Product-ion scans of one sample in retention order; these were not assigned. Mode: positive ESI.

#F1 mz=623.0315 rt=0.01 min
#Ion m/z;I
393.9634;19
413.9718;11
415.9672;12
455.9831;16
475.9899;18
477.9853;31
540.0038;88
541.0050;10
558.0145;30
623.0317;100

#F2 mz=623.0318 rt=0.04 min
#Ion m/z;I
331.9436;10
393.9619;15
413.9705;10
415.9670;10
455.9819;15
475.9902;17
477.9861;33
540.0041;81
558.0151;28
623.0319;100

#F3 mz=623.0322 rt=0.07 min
#Ion m/z;I
331.9431;9
393.9637;19
413.9699;12
455.9817;15
475.9897;20
477.9848;33
540.0047;94
541.0072;11
558.0148;30
623.0320;100

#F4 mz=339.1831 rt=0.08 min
#Ion m/z;I
105.0399;10
125.0682;6
137.0659;6
145.0739;6
149.0735;7
195.0815;7
218.9182;6
244.8974;6
280.8643;6
339.1841;100

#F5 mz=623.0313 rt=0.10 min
#Ion m/z;I
393.9623;14
413.9691;10
415.9655;10
455.9832;14
475.9902;16
477.9851;30
540.0037;80
541.0073;9
558.0148;23
623.0321;100

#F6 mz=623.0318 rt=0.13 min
#Ion m/z;I
393.9638;15
413.9706;10
415.9651;11
455.9827;14
475.9887;16
477.9848;32
540.0041;83
541.0051;10
558.0156;29
623.0308;100

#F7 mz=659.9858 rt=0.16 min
#Ion m/z;I
339.1841;35
340.1892;15
341.1978;100
342.2019;27
343.2104;25
345.2274;8
355.1784;19
355.2180;11
356.2166;7
357.1909;14

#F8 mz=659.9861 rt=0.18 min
#Ion m/z;I
325.2054;9
339.1841;49
340.1864;27
341.1987;100
342.2018;26
343.2120;19
344.2184;10
355.1773;27
355.2122;10
357.1919;15

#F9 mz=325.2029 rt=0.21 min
#Ion m/z;I
138.9470;15
154.9440;18
182.9418;50
190.9684;44
200.9534;46
218.9648;100
219.9668;27
220.9660;19
240.9373;18
258.9479;15

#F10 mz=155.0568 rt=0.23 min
#Ion m/z;I
95.0277;21
109.0455;100
110.0530;65
111.0586;8
137.0441;11
155.0569;48

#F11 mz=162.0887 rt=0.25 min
#Ion m/z;I
60.0405;2
60.9913;1
84.9935;1
102.0596;17
103.0067;2
115.0323;1
116.0774;4
130.0583;1
160.0728;2
162.0887;100

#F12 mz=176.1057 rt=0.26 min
#Ion m/z;I
82.0299;7
83.0377;20
84.9932;9
98.0636;16
114.0617;36
127.0351;9
128.0790;12
142.0578;9
174.0902;100
176.1053;25

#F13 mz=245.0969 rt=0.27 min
#Ion m/z;I
137.0439;33
150.0536;20
151.0609;10
155.0560;9
184.0632;25
186.0788;100
187.0817;8
209.0726;10
230.0730;29
245.0970;49

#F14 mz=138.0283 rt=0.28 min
#Ion m/z;I
65.0006;6
77.9984;11
79.0062;5
92.0163;40
93.0233;16
94.0320;49
95.0349;4
96.0112;5
110.0293;15
138.0284;100

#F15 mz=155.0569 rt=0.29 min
#Ion m/z;I
68.0118;4
95.0274;17
109.0456;100
110.0531;66
111.0598;6
137.0442;11
155.0569;43

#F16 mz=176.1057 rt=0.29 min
#Ion m/z;I
83.0378;10
84.9947;14
88.0427;11
98.0628;16
114.0600;17
128.0781;14
131.0412;10
159.0618;11
174.0901;100
176.1053;20

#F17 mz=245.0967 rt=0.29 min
#Ion m/z;I
137.0440;41
138.0497;11
150.0526;18
151.0623;8
155.0581;9
184.0623;24
186.0791;100
209.0741;10
230.0723;26
245.0969;43

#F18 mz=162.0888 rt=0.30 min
#Ion m/z;I
84.9935;4
102.0595;20
103.0068;4
103.0257;4
115.0250;7
116.0764;7
117.0397;22
143.0470;16
144.0540;36
162.0891;100

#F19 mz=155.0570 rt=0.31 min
#Ion m/z;I
95.0270;16
109.0453;100
110.0531;69
111.0595;9
137.0439;14
155.0567;48

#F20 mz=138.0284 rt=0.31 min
#Ion m/z;I
77.9984;13
79.0060;7
80.0136;3
92.0170;35
93.0227;18
94.0321;43
95.0347;4
96.0135;7
110.0294;17
138.0286;100

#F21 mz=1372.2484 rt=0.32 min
#Ion m/z;I
171.1254;12
172.1322;9
199.1214;9
220.0391;7
268.1504;7
325.1470;9
1360.2306;8
1365.2576;7
1366.8900;7
1372.2467;100

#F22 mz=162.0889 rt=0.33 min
#Ion m/z;I
60.9938;5
91.0194;4
102.0582;15
105.0411;3
115.0226;3
117.0419;7
143.0472;6
144.0540;22
145.0581;4
162.0880;100

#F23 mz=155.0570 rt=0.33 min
#Ion m/z;I
68.0119;4
95.0276;16
109.0455;100
110.0528;58
111.0598;8
137.0440;13
155.0569;41

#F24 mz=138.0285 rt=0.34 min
#Ion m/z;I
65.0007;3
77.9983;8
79.0065;8
92.0162;36
93.0230;10
94.0322;39
110.0296;15
125.0160;5
136.0110;3
138.0282;100

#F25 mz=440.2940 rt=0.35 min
#Ion m/z;I
109.0344;10
125.0300;9
131.0574;9
133.0736;11
143.0587;11
161.0726;11
191.0878;11
438.2455;29
438.2794;100
440.2935;69

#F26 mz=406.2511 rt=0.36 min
#Ion m/z;I
95.0160;14
109.0332;17
131.0575;14
133.0740;31
145.0753;13
149.0355;14
215.0425;27
388.1883;13
404.2379;23
406.2512;100

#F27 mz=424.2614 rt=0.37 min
#Ion m/z;I
95.0157;30
133.0738;41
135.0536;31
147.0549;34
151.0508;31
161.0741;35
215.0442;35
406.1988;100
422.2485;62
424.2599;62

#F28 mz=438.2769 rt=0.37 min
#Ion m/z;I
95.0176;8
133.0736;9
153.0659;7
161.0706;7
175.0548;7
403.1637;7
405.1851;8
407.2007;11
436.2641;25
438.2786;100

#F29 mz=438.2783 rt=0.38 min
#Ion m/z;I
95.0168;14
109.0352;13
131.0594;12
149.0717;11
163.0511;12
392.2381;11
405.1787;15
407.1983;15
436.2636;49
438.2803;100

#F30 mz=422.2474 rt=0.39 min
#Ion m/z;I
95.0166;33
149.0704;32
161.0719;28
163.0520;27
374.2257;46
405.1796;29
406.1993;45
420.2313;44
420.2703;54
422.2477;100

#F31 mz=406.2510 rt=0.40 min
#Ion m/z;I
133.0746;36
151.0500;32
159.0930;40
161.0726;41
169.0783;30
177.0664;44
189.0699;30
389.1824;31
404.2347;62
406.2507;100

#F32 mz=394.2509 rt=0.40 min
#Ion m/z;I
105.0384;69
135.0531;57
143.0594;63
145.0750;59
147.0560;57
157.0779;58
392.1994;61
392.2311;100
392.2722;76
394.2486;96

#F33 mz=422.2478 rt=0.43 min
#Ion m/z;I
133.0717;29
157.0763;27
163.0863;29
177.0674;27
359.1739;31
374.2263;37
403.1664;35
405.1822;77
420.2334;55
422.2474;100

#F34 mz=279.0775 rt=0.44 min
#Ion m/z;I
92.0164;30
108.0137;64
122.0427;9
124.0585;100
125.0613;6
155.9870;47
186.0119;35
204.0242;48
213.0952;22
279.0770;10

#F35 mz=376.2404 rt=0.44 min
#Ion m/z;I
119.0565;79
125.0311;44
131.0583;42
133.0741;45
143.0596;46
145.0758;51
147.0557;76
159.0919;46
187.0894;40
376.2378;100

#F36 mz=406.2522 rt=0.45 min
#Ion m/z;I
95.0158;65
119.0560;55
135.0524;50
149.0329;45
149.0707;83
157.0769;45
163.0878;52
251.1084;49
389.1878;59
406.2514;100

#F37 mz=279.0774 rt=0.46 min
#Ion m/z;I
92.0162;35
108.0137;57
122.0432;11
124.0583;100
125.0615;6
155.9864;37
186.0121;32
204.0241;44
213.0949;21
279.0781;10

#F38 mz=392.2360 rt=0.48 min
#Ion m/z;I
95.0158;59
107.0544;58
145.0755;64
161.0725;61
163.0516;59
187.0893;49
375.1666;71
390.1894;62
390.2535;100
392.2355;78

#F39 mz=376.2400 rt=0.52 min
#Ion m/z;I
105.0387;52
107.0548;64
109.0349;54
119.0564;82
133.0733;51
143.0594;50
147.0543;61
161.0727;62
175.0536;80
376.2398;100

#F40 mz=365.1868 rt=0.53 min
#Ion m/z;I
93.0370;73
107.0545;66
119.0571;83
131.0582;66
135.0534;79
145.0751;92
149.0703;85
157.0764;69
161.0716;100
175.0894;66

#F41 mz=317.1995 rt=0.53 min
#Ion m/z;I
105.0394;86
107.0543;71
131.0578;89
133.0741;95
143.0587;66
145.0754;100
147.0554;68
157.0763;72
159.0920;96
161.0722;70

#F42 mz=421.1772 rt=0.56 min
#Ion m/z;I
109.0334;21
203.0496;22
374.2195;31
389.1831;42
403.1635;31
405.1808;33
406.1943;23
419.1606;53
419.2013;35
421.1786;100

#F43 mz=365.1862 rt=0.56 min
#Ion m/z;I
109.0353;69
119.0575;81
123.0522;68
135.0538;97
145.0751;100
147.0549;73
149.0713;61
159.0571;86
161.0722;69
177.0689;63

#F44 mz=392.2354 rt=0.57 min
#Ion m/z;I
119.0562;43
131.0581;29
147.0542;40
162.0433;26
203.0490;27
251.1101;100
346.1911;94
375.1709;26
390.1867;31
392.2333;34

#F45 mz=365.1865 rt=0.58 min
#Ion m/z;I
105.0385;81
119.0574;100
131.0568;65
135.0539;96
143.0594;85
145.0757;92
147.0557;78
149.0712;66
157.0768;66
171.0940;77

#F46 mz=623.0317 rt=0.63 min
#Ion m/z;I
393.9626;13
413.9694;10
415.9663;10
455.9825;15
475.9881;14
477.9869;26
540.0042;79
541.0063;9
558.0140;24
623.0325;100

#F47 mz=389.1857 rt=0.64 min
#Ion m/z;I
105.0394;6
147.0548;8
187.0501;6
331.1425;6
346.1933;6
371.1710;6
373.1543;6
373.1894;5
387.1707;26
389.1852;100

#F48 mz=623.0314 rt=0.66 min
#Ion m/z;I
331.9425;8
393.9631;16
413.9685;10
415.9648;11
455.9831;16
475.9893;13
477.9848;28
540.0040;81
558.0152;26
623.0326;100

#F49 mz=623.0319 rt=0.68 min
#Ion m/z;I
393.9642;17
413.9701;12
415.9650;11
455.9826;13
475.9886;17
477.9854;31
540.0043;83
541.0067;11
558.0133;25
623.0321;100

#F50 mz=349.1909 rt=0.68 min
#Ion m/z;I
119.0562;81
131.0578;77
133.0731;71
135.0528;85
143.0597;73
145.0749;100
147.0538;72
149.0703;88
157.0766;74
161.0716;77

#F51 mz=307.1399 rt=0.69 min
#Ion m/z;I
93.0357;17
105.0376;18
109.0346;18
119.0583;18
121.0741;14
131.0579;13
133.0740;21
147.0566;19
161.0742;20
307.1385;100

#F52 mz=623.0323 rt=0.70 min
#Ion m/z;I
331.9426;11
393.9634;18
413.9694;11
415.9650;10
455.9829;15
475.9894;19
477.9855;32
540.0042;80
558.0159;27
623.0326;100

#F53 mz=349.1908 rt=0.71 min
#Ion m/z;I
105.0383;71
119.0562;92
131.0583;69
133.0739;70
145.0755;100
147.0549;58
149.0703;67
157.0771;76
161.0727;71
175.0890;70

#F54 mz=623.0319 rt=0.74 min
#Ion m/z;I
393.9617;16
413.9706;11
415.9665;10
455.9818;13
475.9894;18
477.9854;34
540.0037;84
541.0070;9
558.0147;27
623.0317;100

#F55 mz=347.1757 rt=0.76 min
#Ion m/z;I
119.0566;96
121.0352;68
131.0568;70
135.0535;79
143.0607;79
145.0762;80
147.0556;69
149.0701;73
157.0769;100
173.0743;65

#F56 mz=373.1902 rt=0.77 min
#Ion m/z;I
107.0544;7
119.0563;8
159.0573;10
173.0728;16
175.0532;7
191.0859;8
233.0993;8
329.1982;7
371.1756;22
373.1910;100

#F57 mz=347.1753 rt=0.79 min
#Ion m/z;I
105.0387;79
107.0551;78
109.0347;80
119.0565;100
133.0741;99
135.0548;72
147.0544;64
157.0760;83
161.0723;73
171.0940;73

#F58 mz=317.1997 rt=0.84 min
#Ion m/z;I
105.0386;100
107.0540;64
119.0562;86
133.0737;75
143.0591;63
145.0747;78
149.0715;54
159.0929;78
161.0726;59
171.0943;76

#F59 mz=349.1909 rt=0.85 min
#Ion m/z;I
105.0385;100
119.0566;92
131.0574;76
133.0737;66
135.0534;81
143.0589;66
145.0750;65
147.0547;86
149.0706;94
161.0723;73

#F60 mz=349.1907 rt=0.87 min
#Ion m/z;I
105.0391;99
107.0541;75
119.0558;89
131.0578;84
133.0742;74
143.0595;92
145.0748;100
147.0551;70
149.0706;87
157.0769;78

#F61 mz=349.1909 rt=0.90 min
#Ion m/z;I
105.0382;87
107.0549;77
109.0343;72
119.0562;100
131.0579;76
133.0736;73
135.0538;73
145.0753;81
161.0719;75
163.0518;69

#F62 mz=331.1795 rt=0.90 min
#Ion m/z;I
105.0388;69
119.0569;81
135.0534;100
143.0595;75
145.0759;80
157.0773;69
161.0711;96
163.0513;77
173.0727;80
175.0903;74

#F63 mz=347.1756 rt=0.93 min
#Ion m/z;I
95.0164;60
105.0383;79
119.0558;78
133.0742;62
135.0533;77
143.0587;79
145.0755;96
157.0757;75
161.0720;77
163.0517;100

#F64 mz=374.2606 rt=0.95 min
#Ion m/z;I
93.0371;7
95.0156;7
119.0568;6
131.0589;6
145.0745;6
147.0568;5
171.0942;5
173.0716;5
191.0860;6
374.2597;100

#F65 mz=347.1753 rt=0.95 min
#Ion m/z;I
119.0568;85
131.0578;82
135.0535;100
143.0594;72
145.0750;75
147.0539;66
159.0569;67
159.0928;64
161.0724;90
163.0513;94

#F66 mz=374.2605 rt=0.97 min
#Ion m/z;I
145.0761;8
147.0559;7
157.0778;7
173.0724;8
175.0882;7
177.0678;5
317.1629;10
356.2491;7
359.1746;6
374.2605;100

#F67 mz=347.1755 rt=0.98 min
#Ion m/z;I
119.0570;87
135.0530;75
145.0747;93
157.0763;96
159.0908;70
161.0722;83
163.0517;100
169.0790;73
171.0943;85
177.0685;78

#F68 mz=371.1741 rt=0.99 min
#Ion m/z;I
97.0333;12
105.0390;14
145.0742;14
147.0552;12
149.0712;12
157.0757;14
161.0714;17
173.0756;13
317.1593;14
371.1729;100

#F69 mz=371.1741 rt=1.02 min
#Ion m/z;I
123.0533;9
133.0723;11
145.0760;8
147.0545;7
173.0744;10
177.0688;8
191.0839;7
369.1594;9
369.1956;10
371.1752;100

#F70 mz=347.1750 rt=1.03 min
#Ion m/z;I
105.0385;71
119.0565;100
131.0576;86
135.0529;91
145.0748;79
157.0755;96
159.0917;93
161.0725;82
163.0526;88
173.0740;68

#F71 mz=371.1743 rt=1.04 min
#Ion m/z;I
105.0388;8
135.0541;7
145.0747;7
157.0765;7
163.0511;9
171.0970;7
173.0745;8
369.1573;12
369.1947;8
371.1744;100

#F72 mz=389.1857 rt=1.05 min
#Ion m/z;I
157.0784;3
191.0452;3
219.0802;3
233.0989;4
317.1627;6
341.1637;4
371.1739;11
373.1906;6
387.1697;24
389.1859;100

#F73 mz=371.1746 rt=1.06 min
#Ion m/z;I
93.0361;5
119.0565;8
145.0755;8
147.0906;5
149.0708;6
159.0941;9
173.0722;6
189.0676;8
355.1777;5
371.1755;100

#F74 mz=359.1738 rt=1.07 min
#Ion m/z;I
91.0200;5
105.0390;9
133.0730;7
161.0730;7
199.0908;5
217.0640;7
342.2318;5
357.1559;5
357.1964;10
359.1731;100

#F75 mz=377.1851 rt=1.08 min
#Ion m/z;I
131.0591;5
143.0590;5
145.0751;7
163.0510;5
171.0938;5
359.1734;32
360.1792;9
375.1697;11
375.2032;13
377.1848;100

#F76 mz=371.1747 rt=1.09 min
#Ion m/z;I
105.0384;6
107.0556;4
119.0558;5
133.0741;4
145.0769;4
147.0154;4
149.0705;5
369.1638;4
369.1935;4
371.1747;100

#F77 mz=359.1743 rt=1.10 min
#Ion m/z;I
105.0381;12
129.0436;9
133.0713;11
143.0614;9
145.0771;11
159.0572;12
197.1112;15
357.1563;12
357.1960;20
359.1738;100

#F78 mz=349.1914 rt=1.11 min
#Ion m/z;I
105.0389;99
107.0554;80
131.0579;94
133.0738;93
143.0591;75
145.0747;92
147.0558;78
157.0766;81
169.0777;75
177.0692;100

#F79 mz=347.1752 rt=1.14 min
#Ion m/z;I
131.0581;57
133.0739;56
135.0534;78
143.0594;71
145.0748;66
147.0547;56
157.0767;79
161.0726;100
177.0691;58
183.0950;69

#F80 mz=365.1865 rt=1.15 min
#Ion m/z;I
105.0382;72
107.0556;63
119.0563;61
123.0521;63
133.0742;64
143.0596;56
145.0758;100
149.0715;59
157.0770;54
161.0725;66

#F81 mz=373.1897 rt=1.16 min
#Ion m/z;I
107.0550;5
131.0584;6
145.0751;6
163.0499;5
189.0711;6
233.0983;5
259.1187;7
317.1588;12
371.1743;54
373.1907;100

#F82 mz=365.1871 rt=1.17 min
#Ion m/z;I
107.0546;80
109.0338;62
133.0743;63
135.0534;100
143.0595;64
147.0551;63
159.0553;62
161.0722;69
165.0667;65
173.0735;70

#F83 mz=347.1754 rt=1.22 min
#Ion m/z;I
105.0395;91
109.0344;84
119.0555;86
131.0577;84
135.0534;91
143.0601;93
157.0766;100
159.0916;94
161.0715;98
173.0730;89

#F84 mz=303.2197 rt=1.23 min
#Ion m/z;I
105.0391;88
107.0543;95
119.0559;87
121.0727;60
133.0744;79
145.0751;99
159.0924;69
161.0721;61
163.0873;100
227.1617;64

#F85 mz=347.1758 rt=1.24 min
#Ion m/z;I
105.0389;100
131.0577;82
133.0725;80
143.0597;79
145.0754;91
149.0714;84
157.0763;92
159.0557;72
163.0518;74
183.0946;76

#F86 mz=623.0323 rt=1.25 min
#Ion m/z;I
331.9429;9
393.9619;14
413.9688;10
455.9821;16
475.9897;17
477.9849;29
540.0042;81
541.0050;10
558.0147;21
623.0312;100

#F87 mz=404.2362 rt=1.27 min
#Ion m/z;I
175.0518;5
177.0695;8
192.0804;10
193.0876;5
205.0917;9
251.1098;9
340.2175;6
358.2281;100
359.2317;20
387.1689;5

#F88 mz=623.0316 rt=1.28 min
#Ion m/z;I
393.9623;13
413.9710;11
415.9648;9
455.9823;12
475.9901;15
477.9849;27
540.0048;76
541.0047;11
558.0151;26
623.0316;100

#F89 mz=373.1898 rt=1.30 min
#Ion m/z;I
107.0534;5
157.0795;5
161.0711;5
177.0686;9
189.0674;6
259.1129;4
261.1304;5
317.1623;6
371.1729;43
373.1904;100

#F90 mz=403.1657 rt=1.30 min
#Ion m/z;I
119.0560;13
189.0690;15
271.0806;41
357.1216;18
358.2281;100
359.2342;20
387.1725;17
401.1480;16
401.1855;24
403.1655;45

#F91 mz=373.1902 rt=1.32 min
#Ion m/z;I
161.0720;4
163.0470;3
177.0674;6
189.0679;8
217.0651;5
233.1011;4
301.1259;3
317.1580;6
371.1737;28
373.1893;100

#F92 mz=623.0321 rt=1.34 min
#Ion m/z;I
331.9422;9
393.9621;15
413.9696;10
455.9808;13
475.9885;15
477.9854;26
540.0035;72
541.0081;9
558.0133;26
623.0310;100

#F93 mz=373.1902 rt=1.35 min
#Ion m/z;I
163.0508;5
189.0678;7
203.0487;4
217.0665;9
259.1160;4
273.1294;4
355.1788;6
357.1567;5
371.1733;29
373.1906;100

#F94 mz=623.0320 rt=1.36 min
#Ion m/z;I
393.9633;17
413.9724;10
415.9658;12
455.9818;14
475.9892;15
477.9852;30
540.0043;78
541.0089;10
558.0137;25
623.0323;100

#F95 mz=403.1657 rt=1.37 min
#Ion m/z;I
188.0236;7
193.0856;7
271.0786;24
358.2285;100
359.2320;21
371.1375;9
373.1538;10
387.1764;7
401.1883;8
403.1660;26

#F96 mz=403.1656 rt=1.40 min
#Ion m/z;I
188.0231;12
271.0797;64
272.0828;11
357.1241;13
358.2285;100
359.2316;24
369.1593;10
371.1368;12
401.1845;10
403.1646;34

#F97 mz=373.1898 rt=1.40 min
#Ion m/z;I
133.0739;4
161.1081;4
189.0695;4
217.0687;5
247.1152;31
257.0994;4
315.1403;4
357.1894;4
371.1736;49
373.1895;100

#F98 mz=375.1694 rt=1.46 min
#Ion m/z;I
145.0755;5
233.0980;100
234.1012;12
247.1138;25
287.1128;3
343.1414;31
344.1470;5
357.1564;3
373.1895;26
375.1675;11

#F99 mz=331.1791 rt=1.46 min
#Ion m/z;I
131.0586;87
135.0535;63
143.0593;62
145.0748;76
147.0552;84
149.0707;64
157.0761;59
161.0715;100
169.0784;81
171.0933;67

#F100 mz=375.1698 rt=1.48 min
#Ion m/z;I
157.0776;3
161.0719;3
191.0483;3
233.0977;100
234.0992;9
247.1162;10
343.1417;26
344.1453;4
373.1895;25
375.1683;10

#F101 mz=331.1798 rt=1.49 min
#Ion m/z;I
105.0390;74
107.0550;70
119.0564;59
131.0590;61
133.0741;59
143.0606;66
145.0753;100
157.0757;66
161.0723;86
169.0771;75

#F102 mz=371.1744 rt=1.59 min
#Ion m/z;I
95.0524;4
105.0375;5
107.0521;4
121.0738;5
173.0731;4
185.1111;6
203.0491;4
369.1559;12
369.1864;6
371.1739;100

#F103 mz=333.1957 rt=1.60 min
#Ion m/z;I
93.0375;69
105.0382;72
107.0543;73
119.0561;83
131.0589;71
133.0743;85
135.0542;78
145.0758;100
161.0732;74
175.0881;70

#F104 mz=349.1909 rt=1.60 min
#Ion m/z;I
119.0573;86
133.0743;86
135.0526;88
143.0605;89
145.0754;86
147.0555;74
157.0773;86
159.0568;69
161.0722;100
163.0520;69

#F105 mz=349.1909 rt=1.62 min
#Ion m/z;I
105.0384;100
107.0544;74
119.0571;96
135.0536;88
145.0751;90
147.0545;76
149.0716;86
157.0773;75
159.0569;78
159.0928;84

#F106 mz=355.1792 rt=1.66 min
#Ion m/z;I
105.0381;15
119.0565;17
145.0746;22
147.0562;16
149.0704;17
151.0854;14
169.0751;13
171.0904;13
209.1149;14
355.1773;100

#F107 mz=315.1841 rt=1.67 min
#Ion m/z;I
105.0390;86
119.0558;89
133.0744;100
145.0756;96
157.0761;100
161.0718;86
169.0776;76
171.0945;82
195.0965;66
199.0909;70

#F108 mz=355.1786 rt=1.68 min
#Ion m/z;I
105.0394;18
107.0556;12
121.0727;14
133.0762;12
135.0539;12
145.0758;17
147.0914;19
149.0693;18
171.0962;13
355.1771;100

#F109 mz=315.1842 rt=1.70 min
#Ion m/z;I
105.0390;100
107.0545;63
119.0569;75
131.0574;74
133.0739;77
143.0598;73
145.0751;84
157.0772;95
169.0782;68
197.1116;71

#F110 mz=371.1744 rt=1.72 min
#Ion m/z;I
109.0702;5
119.0561;5
157.0752;4
175.0901;7
201.0676;4
315.1456;13
353.1593;3
355.1777;7
369.1596;30
371.1749;100

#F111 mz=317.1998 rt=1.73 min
#Ion m/z;I
105.0391;70
107.0546;81
119.0568;100
131.0572;75
133.0739;91
145.0746;73
147.0918;76
157.0759;75
159.0919;76
171.0936;70

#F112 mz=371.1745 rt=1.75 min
#Ion m/z;I
93.0369;6
143.0576;4
149.0704;6
157.0765;5
159.0926;6
173.0727;4
315.1467;9
327.1818;5
369.1592;29
371.1727;100

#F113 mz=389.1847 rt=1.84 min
#Ion m/z;I
331.1777;15
341.1260;13
343.1401;8
343.1786;7
355.1449;7
359.1760;6
371.1771;20
373.1880;12
387.1697;33
389.1858;100

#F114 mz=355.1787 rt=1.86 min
#Ion m/z;I
93.0372;15
107.0534;17
109.0343;17
119.0555;18
145.0752;16
147.0918;14
157.0767;16
171.0916;15
183.1008;13
355.1779;100

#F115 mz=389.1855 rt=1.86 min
#Ion m/z;I
177.0679;12
233.0983;5
331.1759;7
341.1269;10
355.1447;8
357.1565;8
371.1729;12
373.1890;7
387.1702;27
389.1858;100

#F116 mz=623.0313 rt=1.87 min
#Ion m/z;I
393.9627;18
413.9706;12
415.9674;10
455.9821;15
475.9903;19
477.9857;34
540.0043;85
541.0074;9
558.0145;27
623.0321;100

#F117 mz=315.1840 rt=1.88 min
#Ion m/z;I
93.0368;73
105.0388;100
119.0570;88
131.0586;76
133.0739;95
143.0592;84
145.0754;93
161.0717;67
169.0778;69
171.0936;62

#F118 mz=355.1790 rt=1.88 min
#Ion m/z;I
107.0540;21
119.0556;24
131.0553;14
143.0602;17
145.0765;19
153.0672;13
171.0942;24
179.0483;14
197.1155;12
355.1776;100

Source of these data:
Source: Sarcophyton glaucum
MS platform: maXis
Study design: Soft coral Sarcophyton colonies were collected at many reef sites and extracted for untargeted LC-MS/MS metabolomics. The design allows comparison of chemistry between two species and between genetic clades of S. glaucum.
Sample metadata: extract: dichloromethane-methanol (1:1); genotype: clade D; latitude and longitude as deposited: 7.54 N, 134.47 E; method: C18 reverse phase, ESI positive, maXis; material: soft coral tissue, dried
Project: Sarcophyton coral samples from Palau
Accession: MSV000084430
